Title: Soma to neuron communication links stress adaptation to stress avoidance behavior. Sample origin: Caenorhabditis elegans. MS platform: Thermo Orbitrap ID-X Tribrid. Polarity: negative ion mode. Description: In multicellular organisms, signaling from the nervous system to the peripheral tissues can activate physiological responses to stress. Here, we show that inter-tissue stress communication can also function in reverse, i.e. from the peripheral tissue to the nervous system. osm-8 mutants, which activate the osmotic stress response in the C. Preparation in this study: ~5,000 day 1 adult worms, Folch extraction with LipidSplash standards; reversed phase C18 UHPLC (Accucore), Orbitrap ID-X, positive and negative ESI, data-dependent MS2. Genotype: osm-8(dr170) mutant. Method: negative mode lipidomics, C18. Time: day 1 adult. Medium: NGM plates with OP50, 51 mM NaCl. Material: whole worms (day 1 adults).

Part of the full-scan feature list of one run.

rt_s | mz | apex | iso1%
919 | 559.312 | 6.4e4 | -
919 | 559.276 | 6.1e4 | -
919 | 341.124 | 6.0e4 | -
919 | 575.270 | 6.0e4 | -
919 | 823.609 | 5.7e4 | -
919 | 331.212 | 4.9e4 | -
919 | 323.150 | 4.6e4 | -
919 | 294.179 | 4.5e4 | -
919 | 284.122 | 4.1e4 | -
919 | 479.249 | 3.7e4 | -
920 | 812.542 | 1.7e5 | 60
920 | 385.150 | 7.7e4 | -
920 | 605.318 | 5.4e4 | -
920 | 469.317 | 5.4e4 | -
920 | 405.249 | 4.8e4 | -
922 | 928.625 | 1.3e5 | -
922 | 908.638 | 6.3e4 | -
922 | 397.296 | 5.7e4 | -
922 | 427.342 | 4.7e4 | -
922 | 485.312 | 4.5e4 | -
922 | 451.254 | 3.8e4 | -
923 | 887.681 | 1.2e5 | -
923 | 713.535 | 1.0e5 | -
925 | 784.546 | 1.7e5 | 41
925 | 523.509 | 9.6e4 | -
925 | 624.557 | 6.5e4 | -
925 | 772.586 | 5.3e4 | -
925 | 290.133 | 4.5e4 | -
925 | 469.244 | 4.4e4 | -
926 | 768.554 | 2.4e5 | 46
926 | 543.281 | 5.6e4 | -
926 | 967.695 | 4.6e4 | -
926 | 494.224 | 4.2e4 | -
926 | 404.200 | 4.1e4 | -
926 | 577.286 | 4.1e4 | -
926 | 470.188 | 4.0e4 | -
928 | 1455.099 | 1.8e5 | -
928 | 775.585 | 1.3e5 | 56
928 | 890.549 | 9.9e4 | -
928 | 789.539 | 8.3e4 | -
928 | 376.205 | 5.2e4 | -
928 | 371.134 | 5.0e4 | -
928 | 513.306 | 4.3e4 | -
930 | 663.520 | 1.9e5 | 48
930 | 814.596 | 1.5e5 | -
930 | 830.590 | 1.1e5 | -
930 | 437.239 | 5.9e4 | -
930 | 261.171 | 4.8e4 | -
930 | 485.348 | 3.9e4 | -
930 | 409.296 | 3.7e4 | -
931 | 555.536 | 1.6e5 | -
931 | 838.617 | 1.4e5 | -
931 | 944.664 | 1.4e5 | -
931 | 865.636 | 1.2e5 | 65
931 | 834.562 | 8.1e4 | -
931 | 452.177 | 5.2e4 | -
931 | 297.097 | 4.2e4 | -
931 | 302.169 | 3.9e4 | -
933 | 436.182 | 4.5e4 | -
934 | 771.635 | 2.0e5 | 55
934 | 647.474 | 1.5e5 | -
934 | 479.249 | 4.0e4 | -
936 | 827.588 | 5.9e4 | -
937 | 764.559 | 1.5e5 | 45
937 | 523.509 | 1.0e5 | -
937 | 818.627 | 9.6e4 | -
939 | 766.575 | 2.0e5 | 48
939 | 954.640 | 9.0e4 | 47
939 | 928.625 | 5.5e4 | -
940 | 754.574 | 2.0e5 | 58
940 | 625.505 | 9.0e4 | -
940 | 772.585 | 7.3e4 | -
940 | 337.236 | 6.4e4 | -
940 | 305.023 | 5.9e4 | -
940 | 299.006 | 4.7e4 | -
942 | 800.580 | 1.4e5 | -
942 | 775.585 | 1.2e5 | -
942 | 819.659 | 5.4e4 | -
943 | 802.596 | 2.0e5 | -
943 | 624.557 | 5.7e4 | -
945 | 838.306 | 1.2e5 | 48
945 | 714.301 | 1.1e5 | -
945 | 800.360 | 1.0e5 | -
945 | 892.564 | 9.9e4 | -
945 | 791.555 | 9.4e4 | -
945 | 932.637 | 7.4e4 | -
945 | 289.998 | 6.1e4 | -
945 | 717.560 | 5.3e4 | -
946 | 485.457 | 2.3e5 | -
946 | 718.538 | 2.2e5 | 59
946 | 314.010 | 6.4e4 | -
946 | 420.232 | 6.2e4 | -
946 | 491.213 | 5.7e4 | -
946 | 589.359 | 4.0e4 | -
948 | 258.143 | 5.1e4 | -
948 | 367.176 | 4.6e4 | -
948 | 317.977 | 4.1e4 | -
949 | 657.542 | 1.9e5 | 48
949 | 415.270 | 6.1e4 | -
949 | 908.559 | 5.5e4 | -
949 | 416.022 | 5.2e4 | -
949 | 459.296 | 5.1e4 | -
949 | 270.215 | 4.7e4 | -
949 | 481.229 | 4.4e4 | -
949 | 309.280 | 4.0e4 | -
949 | 603.302 | 3.8e4 | -
951 | 702.516 | 1.4e5 | -
951 | 529.265 | 7.0e4 | -
951 | 325.311 | 5.8e4 | -
951 | 387.275 | 5.6e4 | -
951 | 471.296 | 5.2e4 | -
951 | 388.205 | 5.2e4 | -
951 | 446.247 | 4.8e4 | -
951 | 416.200 | 4.1e4 | -
951 | 399.311 | 4.1e4 | -
951 | 520.284 | 4.0e4 | -
951 | 557.260 | 3.9e4 | -
951 | 471.332 | 3.9e4 | -
952 | 834.562 | 1.5e5 | 57
952 | 391.233 | 7.0e4 | -
952 | 499.291 | 6.1e4 | -
952 | 431.265 | 5.9e4 | -
952 | 340.293 | 5.7e4 | -
952 | 445.280 | 5.6e4 | -
952 | 425.290 | 5.4e4 | -
952 | 455.301 | 5.2e4 | -
952 | 290.132 | 4.0e4 | -
952 | 297.098 | 3.8e4 | -
954 | 782.570 | 2.1e5 | 51
954 | 849.669 | 1.1e5 | 54
954 | 499.254 | 5.0e4 | -
954 | 483.332 | 4.9e4 | -
954 | 858.621 | 4.8e4 | -
954 | 301.217 | 4.5e4 | -
954 | 461.312 | 4.1e4 | -
954 | 315.218 | 3.9e4 | -
954 | 331.212 | 3.7e4 | -
955 | 875.613 | 8.2e4 | -
955 | 389.290 | 7.1e4 | -
955 | 281.176 | 4.6e4 | -
955 | 371.134 | 4.5e4 | -
955 | 411.202 | 4.5e4 | -
955 | 476.258 | 3.9e4 | -
955 | 389.145 | 3.9e4 | -
957 | 689.568 | 1.2e5 | -
957 | 817.643 | 6.0e4 | -
957 | 455.228 | 5.3e4 | -
957 | 437.202 | 4.4e4 | -
958 | 802.596 | 2.3e5 | 45
958 | 995.664 | 7.4e4 | -
958 | 662.549 | 6.5e4 | -
958 | 934.653 | 6.1e4 | -
958 | 517.229 | 5.4e4 | -
958 | 577.323 | 4.0e4 | -
958 | 376.206 | 3.7e4 | -
960 | 681.603 | 2.3e5 | -
960 | 764.559 | 1.9e5 | -
960 | 557.296 | 3.8e4 | -
961 | 794.569 | 1.9e5 | -
961 | 711.614 | 1.4e5 | -
963 | 893.695 | 2.1e5 | -
963 | 436.182 | 4.2e4 | -
965 | 680.583 | 8.7e4 | -
965 | 441.213 | 7.2e4 | -
965 | 1008.657 | 6.9e4 | -
965 | 429.285 | 6.2e4 | -
965 | 864.643 | 6.0e4 | -
965 | 397.259 | 4.5e4 | -
965 | 469.244 | 4.5e4 | -
965 | 479.249 | 4.5e4 | -
965 | 469.229 | 4.4e4 | -
965 | 415.160 | 4.4e4 | -
966 | 906.666 | 2.7e5 | 49
966 | 798.562 | 2.2e5 | 55
966 | 944.613 | 1.9e5 | 62
966 | 830.630 | 1.2e5 | -
966 | 943.671 | 1.1e5 | 66
966 | 1068.901 | 6.2e4 | -
966 | 509.260 | 6.2e4 | -
966 | 376.169 | 5.9e4 | -
966 | 958.682 | 5.8e4 | -
966 | 551.271 | 5.6e4 | -
966 | 529.301 | 5.4e4 | -
966 | 563.307 | 5.0e4 | -
966 | 295.155 | 4.4e4 | -
966 | 454.193 | 4.3e4 | -
966 | 543.281 | 4.1e4 | -
966 | 477.197 | 4.0e4 | -
968 | 349.186 | 7.6e4 | -
968 | 814.595 | 7.1e4 | -
968 | 453.234 | 5.6e4 | -
968 | 300.153 | 5.5e4 | -
968 | 459.296 | 5.4e4 | -
968 | 507.281 | 5.2e4 | -
968 | 267.160 | 4.9e4 | -
969 | 585.328 | 1.6e5 | -
969 | 822.562 | 9.8e4 | 63
969 | 392.200 | 3.9e4 | -
971 | 689.536 | 1.6e5 | -
971 | 836.577 | 1.6e5 | -
971 | 639.520 | 8.0e4 | -
971 | 727.552 | 7.8e4 | -
971 | 844.607 | 6.8e4 | -
971 | 415.306 | 4.5e4 | -
974 | 704.510 | 2.5e5 | 46
974 | 782.569 | 1.6e5 | -
974 | 811.593 | 1.1e5 | 50
974 | 934.576 | 4.2e4 | -
975 | 365.267 | 1.1e5 | -
975 | 814.557 | 7.0e4 | -
975 | 305.023 | 5.4e4 | -
977 | 949.684 | 1.2e5 | -
977 | 816.655 | 9.5e4 | -
977 | 337.236 | 6.3e4 | -
978 | 852.572 | 2.3e5 | 43
978 | 829.559 | 1.4e5 | 56
978 | 766.574 | 1.1e5 | -
978 | 975.697 | 1.1e5 | 49
978 | 589.286 | 5.3e4 | -
978 | 297.097 | 4.7e4 | -
978 | 301.093 | 4.2e4 | -
980 | 805.570 | 1.3e5 | -
980 | 906.580 | 1.0e5 | 41
980 | 622.519 | 1.0e5 | -
980 | 401.254 | 8.1e4 | -
980 | 273.171 | 6.6e4 | -
980 | 327.108 | 4.9e4 | -
981 | 573.328 | 6.8e4 | -
981 | 591.302 | 6.6e4 | -
981 | 427.270 | 5.8e4 | -
981 | 515.322 | 5.6e4 | -
981 | 559.276 | 5.3e4 | -
981 | 531.244 | 5.1e4 | -
981 | 460.263 | 4.5e4 | -
981 | 491.213 | 4.5e4 | -
981 | 545.333 | 4.2e4 | -
981 | 270.215 | 4.1e4 | -
981 | 476.258 | 3.8e4 | -
983 | 1460.142 | 2.7e5 | 83
983 | 759.601 | 1.7e5 | 60
983 | 808.585 | 1.6e5 | 61
983 | 491.408 | 1.6e5 | -
983 | 314.010 | 5.0e4 | -
983 | 339.217 | 4.6e4 | -
983 | 281.103 | 4.6e4 | -
983 | 409.296 | 3.8e4 | -
984 | 1434.126 | 1.7e5 | -
984 | 844.606 | 7.7e4 | -
984 | 295.155 | 5.2e4 | -
984 | 261.171 | 4.6e4 | -
984 | 503.213 | 3.8e4 | -
986 | 880.565 | 1.1e5 | -
986 | 942.640 | 7.7e4 | -
986 | 801.537 | 7.0e4 | -
986 | 301.217 | 5.5e4 | -
987 | 981.711 | 9.9e4 | -
989 | 828.656 | 1.2e5 | 60
989 | 689.535 | 7.5e4 | -
990 | 750.586 | 1.5e5 | 36
990 | 641.547 | 7.5e4 | -
990 | 489.306 | 4.0e4 | -
990 | 683.101 | 3.8e4 | -
992 | 298.247 | 1.1e5 | -
992 | 768.635 | 9.1e4 | -
992 | 547.312 | 8.3e4 | -
992 | 331.213 | 6.1e4 | -
992 | 411.311 | 6.1e4 | -
992 | 445.280 | 5.9e4 | -
992 | 415.270 | 5.4e4 | -
992 | 393.176 | 3.7e4 | -
993 | 722.554 | 2.3e5 | 48
993 | 754.619 | 2.0e5 | 43
993 | 314.077 | 1.7e5 | -
993 | 702.543 | 1.4e5 | -
993 | 461.275 | 1.2e5 | -
993 | 654.568 | 1.0e5 | -
993 | 418.216 | 8.6e4 | -
993 | 404.200 | 5.9e4 | -
993 | 395.316 | 5.7e4 | -
993 | 416.237 | 5.5e4 | -
993 | 402.221 | 5.5e4 | -
993 | 455.337 | 5.4e4 | -
993 | 270.252 | 4.9e4 | -
993 | 432.953 | 4.9e4 | -
993 | 344.179 | 4.7e4 | -
993 | 357.264 | 4.6e4 | -
993 | 397.259 | 4.5e4 | -
995 | 791.555 | 1.9e5 | 58
995 | 728.593 | 1.9e5 | 70
995 | 473.283 | 1.8e5 | 32
995 | 728.504 | 1.5e5 | -
995 | 905.520 | 9.5e4 | -
995 | 519.317 | 6.5e4 | -
995 | 457.317 | 6.0e4 | -
995 | 281.176 | 6.0e4 | -
995 | 1488.138 | 5.6e4 | 123
995 | 476.258 | 5.2e4 | -
995 | 479.250 | 5.0e4 | -
995 | 416.022 | 5.0e4 | -
995 | 387.275 | 4.9e4 | -
995 | 459.187 | 4.8e4 | -
995 | 258.143 | 4.7e4 | -
995 | 294.179 | 4.7e4 | -
995 | 289.030 | 4.3e4 | -
996 | 766.575 | 2.0e5 | -
996 | 491.286 | 8.3e4 | -
996 | 561.291 | 7.4e4 | -
996 | 844.647 | 5.8e4 | -
996 | 577.286 | 5.6e4 | -
996 | 577.323 | 4.6e4 | -
996 | 510.219 | 3.7e4 | -
998 | 776.417 | 2.5e5 | -
998 | 687.505 | 2.2e5 | -
998 | 1371.158 | 1.4e5 | 44
998 | 893.569 | 1.2e5 | -
998 | 603.302 | 3.9e4 | -
1000 | 325.129 | 6.2e4 | -
1001 | 782.612 | 2.6e5 | 48
1001 | 762.624 | 2.5e5 | 59
1001 | 786.645 | 1.8e5 | -
1001 | 927.677 | 9.4e4 | -
1003 | 890.693 | 2.0e5 | -
1003 | 820.534 | 1.1e5 | -
1003 | 724.537 | 6.5e4 | -
1004 | 840.572 | 1.6e5 | 70
1004 | 639.520 | 6.2e4 | -
1004 | 358.195 | 4.8e4 | -
1004 | 257.212 | 4.0e4 | -
1006 | 641.090 | 9.5e4 | -
1006 | 311.259 | 9.2e4 | -
1006 | 478.237 | 6.2e4 | -
1006 | 591.302 | 6.1e4 | -
1006 | 563.271 | 6.1e4 | -
1006 | 300.153 | 5.3e4 | -
1006 | 305.124 | 5.3e4 | -
1006 | 388.205 | 4.7e4 | -
1006 | 301.093 | 4.6e4 | -
1006 | 345.119 | 4.4e4 | -
1006 | 411.202 | 4.2e4 | -
1007 | 1490.154 | 1.9e5 | 96
1007 | 429.213 | 1.6e5 | -
1007 | 519.281 | 1.6e5 | -
1007 | 861.641 | 1.5e5 | 82
1007 | 517.301 | 1.1e5 | -
1007 | 834.622 | 9.8e4 | -
1007 | 341.124 | 8.0e4 | -
1007 | 421.244 | 6.8e4 | -
1007 | 535.312 | 6.4e4 | -
1007 | 529.265 | 5.9e4 | -
1007 | 507.354 | 5.8e4 | -
1007 | 315.218 | 5.8e4 | -
1007 | 437.203 | 5.0e4 | -
1007 | 467.374 | 5.0e4 | -
1007 | 573.328 | 4.9e4 | -
1007 | 359.244 | 4.7e4 | -
1007 | 559.349 | 4.7e4 | -
1007 | 369.283 | 4.7e4 | -
1007 | 459.296 | 4.7e4 | -
1007 | 469.353 | 4.5e4 | -
1007 | 531.245 | 4.4e4 | -
1007 | 309.134 | 4.4e4 | -
1007 | 409.332 | 4.3e4 | -
1007 | 339.217 | 4.3e4 | -
1009 | 1484.139 | 2.1e5 | 70
1009 | 793.570 | 1.8e5 | -
1009 | 731.535 | 1.1e5 | -
1009 | 371.280 | 9.5e4 | -
1009 | 343.249 | 9.0e4 | -
1009 | 815.552 | 7.9e4 | -
1009 | 383.207 | 7.8e4 | -
1009 | 477.307 | 7.5e4 | -
1009 | 481.229 | 7.4e4 | -
1009 | 413.327 | 7.2e4 | -
1009 | 703.552 | 7.0e4 | -
1009 | 274.101 | 6.9e4 | -
1009 | 393.213 | 6.9e4 | -
1009 | 441.322 | 6.5e4 | -
1009 | 441.249 | 6.5e4 | -
1009 | 513.270 | 6.4e4 | -
1009 | 353.306 | 6.3e4 | -
1009 | 369.228 | 6.0e4 | -
1009 | 397.332 | 5.9e4 | -
1009 | 295.119 | 5.9e4 | -
1009 | 473.202 | 5.8e4 | -
1009 | 545.260 | 5.8e4 | -
1009 | 420.232 | 5.5e4 | -
1009 | 483.332 | 5.4e4 | -
1009 | 448.227 | 5.4e4 | -
1009 | 405.249 | 5.2e4 | -
1009 | 455.228 | 5.2e4 | -
1009 | 543.317 | 4.8e4 | -
1009 | 339.254 | 4.6e4 | -
1009 | 529.301 | 4.6e4 | -
1009 | 517.229 | 4.5e4 | -
1009 | 432.953 | 4.3e4 | -
1009 | 455.301 | 4.1e4 | -
1009 | 439.306 | 4.1e4 | -
1009 | 389.145 | 3.9e4 | -
1009 | 485.312 | 3.8e4 | -
1010 | 874.653 | 2.3e5 | 51
